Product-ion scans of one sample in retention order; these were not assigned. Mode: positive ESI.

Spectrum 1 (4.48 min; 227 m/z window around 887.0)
80.955 4136; 82.953 1670; 85.035 1576; 88.984 1447; 91.063 824; 96.925 4019; 97.032 975; 98.922 1349; 112.051 914; 112.896 10000; 114.893 4197; 127.039 827; 128.954 825; 136.062 1241; 139.915 1379; 145.050 1149; 147.003 875; 152.057 1318; 156.955 1186; 164.921 786; 188.902 1399; 325.114 1037

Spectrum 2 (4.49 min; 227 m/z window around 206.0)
53.039 1937; 55.055 7310; 55.935 1763; 56.965 1620; 59.061 3059; 62.929 2046; 69.034 2009; 70.065 1947; 71.049 1940; 72.937 2898; 82.073 2939; 83.057 2325; 85.035 1819; 95.054 2131; 98.979 3582; 100.116 10000; 111.044 2178; 116.986 2155; 132.958 1909; 136.062 1705; 140.034 2365; 150.969 3069

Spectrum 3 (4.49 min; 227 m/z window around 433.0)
55.055 6670; 57.070 545; 59.061 3823; 82.073 643; 83.057 1022; 83.093 892; 98.988 588; 100.116 2211; 111.044 782; 182.118 801; 210.149 10000; 211.153 1250; 227.176 1044; 228.160 4387; 229.164 578; 245.186 664; 337.212 3650; 338.216 750; 355.223 2183; 373.233 588; 395.216 4080; 396.219 756

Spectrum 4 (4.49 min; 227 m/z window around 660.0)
59.061 1027; 80.955 3381; 83.093 1263; 88.984 1340; 91.063 1072; 96.925 1785; 100.079 1041; 100.116 4260; 111.044 1539; 112.896 3987; 114.893 1287; 128.071 1006; 128.954 1489; 136.062 1247; 147.003 1002; 154.087 1292; 182.154 5288; 210.149 1082; 581.391 997; 599.402 10000; 600.405 3540; 621.384 2463

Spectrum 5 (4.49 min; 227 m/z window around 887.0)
80.955 3264; 82.952 1247; 85.035 994; 88.984 1240; 91.063 1088; 96.925 3347; 97.032 711; 98.922 1375; 103.016 781; 112.896 10000; 114.893 3887; 127.039 804; 136.062 1158; 139.915 1399; 145.050 1416; 147.003 834; 152.057 1046; 162.977 806; 164.921 1008; 167.056 755; 188.902 943; 325.114 802

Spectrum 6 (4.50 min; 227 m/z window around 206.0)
53.039 1979; 55.055 7383; 55.935 1705; 58.065 1589; 59.061 3184; 62.929 2334; 67.054 1580; 69.034 2087; 70.065 1742; 71.049 2128; 72.937 2664; 82.073 3445; 83.057 2656; 85.035 1865; 95.054 2010; 98.979 3184; 100.116 10000; 111.044 2107; 116.986 2137; 132.958 1808; 140.034 2267; 150.969 2720

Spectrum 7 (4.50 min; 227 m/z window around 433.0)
55.055 6226; 57.070 529; 59.061 3191; 82.073 616; 83.057 901; 83.093 831; 98.988 563; 100.116 2024; 111.044 748; 182.118 718; 210.149 10000; 211.153 1361; 227.176 878; 228.160 4563; 229.164 603; 245.186 687; 337.213 3816; 338.216 707; 355.223 2303; 373.233 523; 395.216 4297; 396.219 1001

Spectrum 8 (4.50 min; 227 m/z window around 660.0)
55.055 1361; 59.061 1761; 80.955 3660; 83.093 1417; 85.035 1157; 88.984 1505; 91.063 1101; 96.925 1852; 97.032 1338; 100.116 5283; 111.044 1711; 112.896 3621; 114.893 1464; 128.954 1758; 136.062 1436; 147.003 1151; 154.087 1941; 182.154 6274; 210.149 1510; 599.402 10000; 600.406 2922; 621.385 2473

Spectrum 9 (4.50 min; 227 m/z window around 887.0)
80.955 4143; 82.952 1378; 85.035 1016; 88.984 1324; 91.063 1340; 96.925 3743; 97.032 959; 98.922 1294; 112.051 870; 112.896 10000; 114.893 3638; 127.039 812; 128.954 750; 136.062 1094; 139.915 1230; 145.050 1334; 147.003 801; 152.057 1498; 156.955 1129; 167.056 855; 188.902 1069; 299.063 793

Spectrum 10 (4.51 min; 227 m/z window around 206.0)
53.039 2036; 55.055 7271; 55.935 1611; 58.065 1604; 59.061 3240; 62.929 1796; 69.034 2030; 70.065 1680; 71.049 2129; 72.937 2751; 82.073 2981; 83.057 2231; 83.093 1548; 85.035 1888; 95.054 2067; 98.979 2991; 100.116 10000; 111.044 2374; 116.986 2100; 132.958 1929; 140.034 2351; 150.969 3179

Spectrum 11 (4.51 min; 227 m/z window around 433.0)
55.055 7070; 57.070 566; 59.061 3938; 82.073 573; 83.057 985; 83.093 778; 98.988 502; 100.116 2140; 111.044 781; 182.118 691; 210.149 10000; 211.153 1418; 227.176 977; 228.160 4495; 229.164 550; 245.186 621; 337.212 3513; 338.216 701; 355.223 2057; 373.234 570; 395.216 4204; 396.219 883

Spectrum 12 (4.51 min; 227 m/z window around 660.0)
55.055 1207; 59.061 1168; 70.065 1050; 80.955 3628; 83.093 1394; 85.035 1110; 88.984 1460; 91.063 1099; 96.925 1486; 97.032 1266; 100.079 1298; 100.116 4524; 111.044 1847; 112.896 3428; 114.893 1299; 128.954 1028; 136.062 1421; 154.086 1552; 182.154 6079; 599.403 10000; 600.406 3748; 621.385 2517

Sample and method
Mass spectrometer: Q Exactive HF-X
Run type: blank
Method: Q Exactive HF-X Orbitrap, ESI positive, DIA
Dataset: MCOH LC-Orbitrap HRMS ESI+ POC Dataset
Accession: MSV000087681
